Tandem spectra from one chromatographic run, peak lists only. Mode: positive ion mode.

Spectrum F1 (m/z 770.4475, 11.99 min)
over 20%:
428.425,770.446,768.444,430.438,429.426,767.427,226.955,426.405,766.439
5 to 20%:
430.911

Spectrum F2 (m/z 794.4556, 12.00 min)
over 20%:
794.458,454.439,792.434,456.449,792.558,452.418,790.412,457.471,791.538,453.421

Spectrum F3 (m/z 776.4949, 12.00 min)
over 20%:
774.482,430.437,776.498,428.424,773.474,400.391,431.438,468.460,772.465
5 to 20%:
429.429

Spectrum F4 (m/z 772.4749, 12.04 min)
over 20%:
428.426,770.452,430.437,772.474,769.447,226.956,426.412,768.440,431.442,429.426

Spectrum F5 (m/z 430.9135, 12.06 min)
over 20%:
226.952
5 to 20%:
158.964,429.322,227.949,362.935,227.993,294.941,429.238
up to 5%:
416.184,247.096

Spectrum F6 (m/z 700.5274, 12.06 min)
over 20%:
428.426,700.524,430.439,226.949,698.512,430.912,698.980,431.441,158.964
5 to 20%:
698.454

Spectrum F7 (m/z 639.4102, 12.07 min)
over 20%:
639.407,379.192,637.405
5 to 20%:
359.294,636.421,362.926,303.191,226.947,360.286,395.187

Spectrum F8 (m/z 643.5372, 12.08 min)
over 20%:
643.536,359.302
5 to 20%:
405.307,640.416,641.425,641.548,360.294,606.376,601.526,640.552

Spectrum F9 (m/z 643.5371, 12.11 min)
over 20%:
643.542
5 to 20%:
405.312,640.439,641.953,640.950,359.301,641.435
up to 5%:
360.295,640.559,641.331

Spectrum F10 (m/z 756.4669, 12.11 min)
over 20%:
756.461,454.440,456.454,754.460,455.439
5 to 20%:
754.524,457.461,753.538,620.537,453.429

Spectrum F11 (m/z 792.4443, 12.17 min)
over 20%:
792.447,454.442,452.426,790.437,482.461,790.489,790.525,789.612,484.479,788.523

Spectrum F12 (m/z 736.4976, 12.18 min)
over 20%:
736.498,428.424,430.439,734.491,429.430,431.442
5 to 20%:
733.465,733.564,732.464,430.926

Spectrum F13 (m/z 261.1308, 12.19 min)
over 20%:
261.131
5 to 20%:
76.007,122.087
up to 5%:
188.990,109.104,190.982

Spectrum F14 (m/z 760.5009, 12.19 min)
over 20%:
454.441,760.502,456.455,757.026,457.457,455.443,758.488,458.471,533.257
5 to 20%:
756.461

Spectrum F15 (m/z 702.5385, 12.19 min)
over 20%:
700.527,702.543,226.951,430.442,428.425,430.913,699.466,699.531,637.403,566.888

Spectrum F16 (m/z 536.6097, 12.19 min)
over 20%:
536.615
5 to 20%:
534.576,492.550,533.449,511.706,476.002,496.323,287.112,495.955,129.982

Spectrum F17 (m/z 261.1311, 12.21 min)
over 20%:
261.132
up to 5%:
259.115,259.078,181.195,189.234,101.005,259.285,243.105,122.103,213.009

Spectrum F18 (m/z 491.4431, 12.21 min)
over 20%:
491.442,450.271
5 to 20%:
449.275,489.287,268.300,423.125,289.905,385.290,364.377,218.929

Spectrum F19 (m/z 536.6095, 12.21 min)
over 20%:
536.613
5 to 20%:
265.959,534.456,446.382,207.099,270.320,312.293,283.264,371.190,121.108

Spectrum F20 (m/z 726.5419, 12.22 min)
over 20%:
428.426,454.442,685.434,430.438,686.439,724.526,455.447,426.409,416.421,687.435

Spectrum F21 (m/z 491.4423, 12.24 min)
over 20%:
491.444
5 to 20%:
489.432,475.893,242.285,488.193,169.162,217.101,489.117,488.329,489.381

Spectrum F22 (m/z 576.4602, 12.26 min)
over 20%:
576.459
5 to 20%:
574.400,573.396,334.232,130.159,367.892,158.963,207.116,310.309,492.555

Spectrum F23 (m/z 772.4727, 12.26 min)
over 20%:
428.425,772.473,770.456,429.430,226.951,769.442,430.441,768.443,431.449,469.454

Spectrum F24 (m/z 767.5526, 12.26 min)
over 20%:
428.425,767.560,429.428,430.441,764.528,456.456,765.522,457.466,226.953,431.442

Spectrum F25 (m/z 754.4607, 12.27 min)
over 20%:
711.379,454.441,710.378,754.456,752.534,709.386,455.442,444.455,456.452,712.387

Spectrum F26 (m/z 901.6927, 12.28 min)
over 20%:
901.695
5 to 20%:
767.556,226.952,898.563,898.773,897.731,839.495,899.582,598.438,768.564

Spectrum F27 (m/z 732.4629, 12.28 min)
over 20%:
428.424,430.439,730.454,732.462,429.427,431.444
5 to 20%:
729.455,728.462,458.467,426.409

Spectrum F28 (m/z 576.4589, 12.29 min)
over 20%:
576.457
5 to 20%:
574.478,258.295,226.951,432.903,574.358,439.145,142.938,511.282,184.895

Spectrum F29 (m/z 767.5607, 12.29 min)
over 20%:
767.564,428.424,764.522,765.520,429.425,430.443,456.451,426.409,458.469,455.442

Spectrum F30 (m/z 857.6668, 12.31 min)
over 20%:
857.666
5 to 20%:
855.546,855.635,854.671,854.507,226.952,855.561
up to 5%:
853.712,855.676,583.881

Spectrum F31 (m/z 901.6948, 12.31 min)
over 20%:
901.690
5 to 20%:
158.964,899.680,899.505,423.320,226.953,897.701,177.109,386.220,466.526

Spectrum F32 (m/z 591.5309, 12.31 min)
over 20%:
591.531
5 to 20%:
588.550,589.493,589.407,547.279,525.284,549.404,588.318,107.963,384.181

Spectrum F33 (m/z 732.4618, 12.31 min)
over 20%:
428.424,430.438,730.458,732.463,429.427,431.442
5 to 20%:
730.567,426.406,728.523,729.451

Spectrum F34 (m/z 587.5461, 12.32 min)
over 20%:
587.548
5 to 20%:
556.363,284.299,538.524,362.926,365.137,418.254,250.256,474.318,550.427

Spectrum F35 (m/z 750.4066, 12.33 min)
over 20%:
709.381,711.379,710.383,712.379
5 to 20%:
748.501,750.406
up to 5%:
748.579,713.381,747.495,747.843

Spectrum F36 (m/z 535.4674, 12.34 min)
over 20%:
535.466
5 to 20%:
284.292,265.964,533.833,494.528,430.909,532.032,285.344,533.308,228.959

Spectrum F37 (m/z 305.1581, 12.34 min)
over 20%:
305.159
5 to 20%:
303.142,209.889,303.101,265.182,161.136

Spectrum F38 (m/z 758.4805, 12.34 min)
over 20%:
454.443,456.455,756.473,758.477,756.529,457.458,455.439,754.471,754.536,713.382

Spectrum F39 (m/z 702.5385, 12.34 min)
over 20%:
702.537,700.531,431.448,430.441,430.916,226.951,429.427,428.424,432.439
5 to 20%:
498.895

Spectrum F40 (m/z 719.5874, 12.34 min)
over 20%:
719.589,391.327
5 to 20%:
438.346,717.596,651.424,717.538,715.431,226.956,416.418,444.451

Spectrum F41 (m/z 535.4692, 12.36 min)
over 20%:
535.470
5 to 20%:
533.368,533.456,227.159,284.298,354.375,492.963,265.969,256.272,284.337

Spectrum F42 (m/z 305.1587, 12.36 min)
over 20%:
305.159
5 to 20%:
303.139,303.106,212.225,227.153,303.193,232.017
up to 5%:
242.172,263.129,302.218

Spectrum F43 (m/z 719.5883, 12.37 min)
over 20%:
719.592,391.326,226.959
5 to 20%:
430.918,716.572,392.343,444.466,461.327,179.184,474.314

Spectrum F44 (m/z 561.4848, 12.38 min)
over 20%:
561.486
5 to 20%:
558.559,559.376,559.565,142.943,434.457,166.162,289.904,284.293,330.860

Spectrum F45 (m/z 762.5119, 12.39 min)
over 20%:
760.505,762.517,454.438,456.454,455.441,428.422,457.461,758.478,759.479,522.599

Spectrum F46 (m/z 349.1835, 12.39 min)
over 20%:
349.185
5 to 20%:
60.091,347.265,268.055,281.117,223.210,347.159

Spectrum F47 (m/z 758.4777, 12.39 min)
over 20%:
454.438,456.454,758.477,756.466,455.444,756.529,755.459,713.377,457.457,417.440

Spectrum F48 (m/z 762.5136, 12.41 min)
over 20%:
762.515,760.502,454.442,456.455,455.444,428.424,758.482
5 to 20%:
458.473,426.408,457.458

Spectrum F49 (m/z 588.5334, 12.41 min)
over 20%:
588.533
5 to 20%:
586.958,359.126,586.066,362.930,544.234,586.688,158.963,586.555,586.013

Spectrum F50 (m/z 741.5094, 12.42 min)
over 20%:
738.501,739.506,430.440,428.424,431.441,737.512,741.511,402.408,429.426
5 to 20%:
444.450

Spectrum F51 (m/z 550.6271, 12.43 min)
over 20%:
550.625
5 to 20%:
547.460,548.607,481.259,508.541,548.528,296.335,298.337,464.511,492.544

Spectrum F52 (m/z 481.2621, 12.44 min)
over 20%:
481.263
5 to 20%:
441.293,198.063,206.990,479.281,348.365,445.272,479.247,143.009,380.170

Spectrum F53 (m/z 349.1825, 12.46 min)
over 20%:
349.183
5 to 20%:
347.252,347.181,347.141,209.163,281.000,307.873,158.966,199.050,297.757

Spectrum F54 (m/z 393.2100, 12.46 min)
over 20%:
393.209
5 to 20%:
391.097,149.021,190.983,226.953,182.070,320.025,362.188,391.160,391.193

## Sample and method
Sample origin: Cyanobacteria
Acquired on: maXis
Preparation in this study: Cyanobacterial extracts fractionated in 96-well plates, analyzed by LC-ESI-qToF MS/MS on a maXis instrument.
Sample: method: LC-ESI-qToF MS/MS, maXis
Data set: Cyanobacteria
